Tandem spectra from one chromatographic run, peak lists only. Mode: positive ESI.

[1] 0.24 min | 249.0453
STRONG (above 50% of base peak): [142.086, 186.112, 214.107, 232.118]
MEDIUM (15-50%): [84.080, 100.074, 101.060, 112.076, 131.057, 136.074, 143.020, 150.090, 168.102, 178.086, 184.096, 187.114, 196.097]
WEAK (below 15%): [82.997, 87.030, 97.029, 98.061, 101.008, 114.090, 124.077, 126.092, 128.070, 129.001, 130.081, 132.065, 147.014, 152.070, 154.086, 166.086, 172.097, 193.095, 202.108]

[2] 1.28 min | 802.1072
STRONG (above 50% of base peak): [181.083]
WEAK (below 15%): [182.086, 183.098, 644.011]

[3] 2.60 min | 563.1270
STRONG (above 50% of base peak): [251.126, 517.125]
MEDIUM (15-50%): [337.107, 403.092]
WEAK (below 15%): [124.991, 158.999, 171.000, 177.009, 182.996, 185.012, 189.009, 201.008, 219.017, 243.015, 252.132, 287.050, 288.036, 295.045, 301.062, 313.052, 315.039, 325.058, 333.045, 351.057, 385.082, 427.091, 445.101, 501.158, 502.151, 518.120, 535.140]

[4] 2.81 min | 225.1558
STRONG (above 50% of base peak): [207.148]
MEDIUM (15-50%): [96.069, 109.075, 179.154, 208.150, 225.159]
WEAK (below 15%): [93.070, 95.059, 180.156]

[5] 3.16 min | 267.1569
STRONG (above 50% of base peak): [159.080, 249.111]
MEDIUM (15-50%): [128.061, 129.069, 131.086, 142.079, 144.058, 145.065, 146.072, 157.065, 158.071, 161.096, 170.071, 171.079, 187.074, 189.091, 203.071, 204.077, 219.097, 231.103, 265.142, 267.159]
WEAK (below 15%): [115.055, 116.061, 117.068, 130.075, 141.068, 143.086, 161.060, 169.071, 173.059, 174.070, 199.074, 205.086, 216.078, 250.115]

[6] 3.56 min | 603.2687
STRONG (above 50% of base peak): [415.164]
MEDIUM (15-50%): [227.059, 245.070, 263.080, 416.167]
WEAK (below 15%): [228.063, 246.073, 264.083, 417.169, 433.174]

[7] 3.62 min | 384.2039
STRONG (above 50% of base peak): [384.203]
MEDIUM (15-50%): [382.200]
WEAK (below 15%): [107.049, 177.095, 381.213]

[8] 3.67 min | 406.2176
STRONG (above 50% of base peak): [406.217]
WEAK (below 15%): [89.059, 167.071, 177.112, 189.048, 391.210, 403.709, 404.212]

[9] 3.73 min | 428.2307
STRONG (above 50% of base peak): [428.230]
MEDIUM (15-50%): [232.070]
WEAK (below 15%): [217.045, 233.075, 425.233, 425.722, 426.260]

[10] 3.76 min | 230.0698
STRONG (above 50% of base peak): [105.033, 160.991, 179.002, 197.012]
MEDIUM (15-50%): [149.059, 215.022]
WEAK (below 15%): [77.039, 100.991, 106.037, 117.002, 119.001, 145.016, 147.983, 150.064, 161.994, 163.026, 164.984, 165.994, 180.004, 184.004, 198.015, 216.024]

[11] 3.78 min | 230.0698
STRONG (above 50% of base peak): [105.033, 160.991, 179.001]
MEDIUM (15-50%): [149.059, 197.012, 215.024]
WEAK (below 15%): [77.038, 95.049, 98.976, 100.991, 106.038, 116.999, 119.000, 145.017, 147.983, 150.060, 161.996, 163.027, 164.979, 165.992, 175.040, 184.002, 198.017, 201.009, 211.062, 216.027]

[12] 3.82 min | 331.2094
STRONG (above 50% of base peak): [331.209]
WEAK (below 15%): [105.031, 117.071, 149.060, 255.095, 283.082, 301.093, 329.195]

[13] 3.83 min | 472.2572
STRONG (above 50% of base peak): [472.257]
MEDIUM (15-50%): [263.124]
WEAK (below 15%): [133.086, 233.079, 261.109, 265.142, 295.140, 469.268, 469.752, 470.198, 470.271]

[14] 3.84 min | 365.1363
STRONG (above 50% of base peak): [251.126]
MEDIUM (15-50%): [309.166, 349.198, 365.139]
WEAK (below 15%): [167.071, 191.108, 221.119, 233.111, 252.128, 265.144, 293.136, 350.203, 363.147, 363.178]

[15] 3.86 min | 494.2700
STRONG (above 50% of base peak): [494.270]
WEAK (below 15%): [133.087, 188.102, 227.057, 233.072, 245.078, 251.160, 265.142, 281.177, 283.148, 295.156, 491.209, 491.262, 491.766, 492.271]

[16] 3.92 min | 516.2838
STRONG (above 50% of base peak): [516.283]
MEDIUM (15-50%): [305.138]
WEAK (below 15%): [103.036, 133.086, 135.117, 175.150, 193.159, 211.171, 233.078, 306.139, 333.059, 447.225, 514.278]

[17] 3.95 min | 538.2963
STRONG (above 50% of base peak): [538.296]
WEAK (below 15%): [105.071, 195.042, 339.158, 535.279, 536.304]

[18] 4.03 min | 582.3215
STRONG (above 50% of base peak): [582.323]
WEAK (below 15%): [133.086, 177.113, 231.096, 233.076, 365.132, 579.307]

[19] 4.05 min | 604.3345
STRONG (above 50% of base peak): [604.335]
WEAK (below 15%): [89.060, 144.076, 217.079, 279.158, 337.109, 365.123, 439.166, 601.329, 602.342]

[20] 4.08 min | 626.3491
STRONG (above 50% of base peak): [623.031, 626.350]
MEDIUM (15-50%): [624.034]
WEAK (below 15%): [393.970, 394.974, 416.978, 476.997, 478.988, 540.006, 541.006, 542.011, 559.022, 622.026]

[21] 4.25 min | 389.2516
STRONG (above 50% of base peak): [217.081, 389.249]
WEAK (below 15%): [107.086, 229.073, 233.075, 235.090, 267.054, 387.186, 387.241]

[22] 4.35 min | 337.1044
STRONG (above 50% of base peak): [335.182]
WEAK (below 15%): [193.062, 337.104]

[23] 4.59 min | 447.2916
STRONG (above 50% of base peak): [447.293]
WEAK (below 15%): [105.033, 142.938, 160.989, 215.023, 261.110, 289.150, 309.174, 335.183, 393.227, 405.220, 445.223]

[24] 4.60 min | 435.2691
STRONG (above 50% of base peak): [435.271]
MEDIUM (15-50%): [433.232, 433.250]
WEAK (below 15%): [97.102, 160.996, 227.126, 257.133, 319.153, 401.215]

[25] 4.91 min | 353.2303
STRONG (above 50% of base peak): [351.215, 353.229]

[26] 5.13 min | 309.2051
STRONG (above 50% of base peak): [162.067, 235.074]
MEDIUM (15-50%): [105.068, 107.048, 130.040, 131.046, 133.065, 137.059, 147.043, 157.065, 161.059, 163.073, 175.077, 207.082, 267.099]
WEAK (below 15%): [81.070, 102.046, 115.052, 117.068, 128.060, 131.085, 141.070, 145.066, 146.036, 153.054, 155.085, 170.072, 171.081, 179.084, 187.075, 195.078, 221.098, 229.085, 236.079, 252.077, 253.082]

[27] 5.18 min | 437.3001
STRONG (above 50% of base peak): [435.272]
MEDIUM (15-50%): [139.049]
WEAK (below 15%): [121.101, 123.055, 141.065, 319.186, 417.266, 420.297, 434.319, 435.185, 437.299]

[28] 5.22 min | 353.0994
STRONG (above 50% of base peak): [353.100]
WEAK (below 15%): [197.012, 351.214]

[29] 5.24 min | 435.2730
STRONG (above 50% of base peak): [435.271]
MEDIUM (15-50%): [139.051, 433.254]
WEAK (below 15%): [93.069, 121.039, 141.070, 147.116, 193.124, 245.081, 417.265, 432.284, 433.221]

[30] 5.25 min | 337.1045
STRONG (above 50% of base peak): [335.185]
MEDIUM (15-50%): [337.107]
WEAK (below 15%): [198.118]

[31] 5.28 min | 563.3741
STRONG (above 50% of base peak): [563.373]
WEAK (below 15%): [171.105, 337.103, 338.093, 363.209, 545.338, 560.319, 561.337]

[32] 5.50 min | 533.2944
STRONG (above 50% of base peak): [533.294]
MEDIUM (15-50%): [531.296, 531.354]
WEAK (below 15%): [123.043, 195.096, 249.148, 265.139, 317.141, 347.092, 417.228]

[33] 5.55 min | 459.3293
STRONG (above 50% of base peak): [459.329]
MEDIUM (15-50%): [457.314]
WEAK (below 15%): [251.081, 367.177]

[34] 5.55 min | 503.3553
STRONG (above 50% of base peak): [503.355]
WEAK (below 15%): [251.113, 307.163, 437.202, 501.271, 501.335]

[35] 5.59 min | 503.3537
STRONG (above 50% of base peak): [503.355]
MEDIUM (15-50%): [501.340]
WEAK (below 15%): [106.036, 124.082, 233.076, 339.140, 500.319, 501.269]

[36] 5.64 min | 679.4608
STRONG (above 50% of base peak): [679.459]
MEDIUM (15-50%): [677.446]
WEAK (below 15%): [337.107, 363.256, 365.102, 365.137, 369.170, 435.236, 677.380]

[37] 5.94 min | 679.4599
STRONG (above 50% of base peak): [679.460]
WEAK (below 15%): [184.070, 335.220, 337.108, 365.139, 365.195, 366.140, 367.203, 369.178, 371.209, 381.125, 415.284, 491.221, 493.259, 641.331, 643.353, 644.350, 677.321, 677.446]

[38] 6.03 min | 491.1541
STRONG (above 50% of base peak): [105.033, 149.059, 334.096, 475.107]
MEDIUM (15-50%): [371.080, 476.111]
WEAK (below 15%): [106.037, 150.063, 160.991, 179.002, 197.012, 215.024, 249.044, 267.054, 273.077, 285.066, 327.054, 335.098, 336.092, 345.066, 353.071, 372.084, 389.092, 477.114]

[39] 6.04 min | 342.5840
STRONG (above 50% of base peak): [105.033, 149.060]
MEDIUM (15-50%): [194.975]
WEAK (below 15%): [77.037, 81.034, 83.049, 95.085, 97.106, 106.034, 133.099, 150.065, 160.992, 163.077, 176.997, 182.975, 197.014, 204.967, 212.983, 220.990, 230.996, 239.000, 265.016, 283.025, 337.202, 340.253]

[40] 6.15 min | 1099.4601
STRONG (above 50% of base peak): [1099.463]
MEDIUM (15-50%): [1039.435]
WEAK (below 15%): [979.417, 980.426, 1040.429, 1041.427]

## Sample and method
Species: Homo sapiens
Instrument: maXis
Sample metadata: material: rectal swab; method: C18 RP-UHPLC, positive, Bruker maXis Impact; treatment: after probiotic supplement; clinical group: pregnant
Dataset: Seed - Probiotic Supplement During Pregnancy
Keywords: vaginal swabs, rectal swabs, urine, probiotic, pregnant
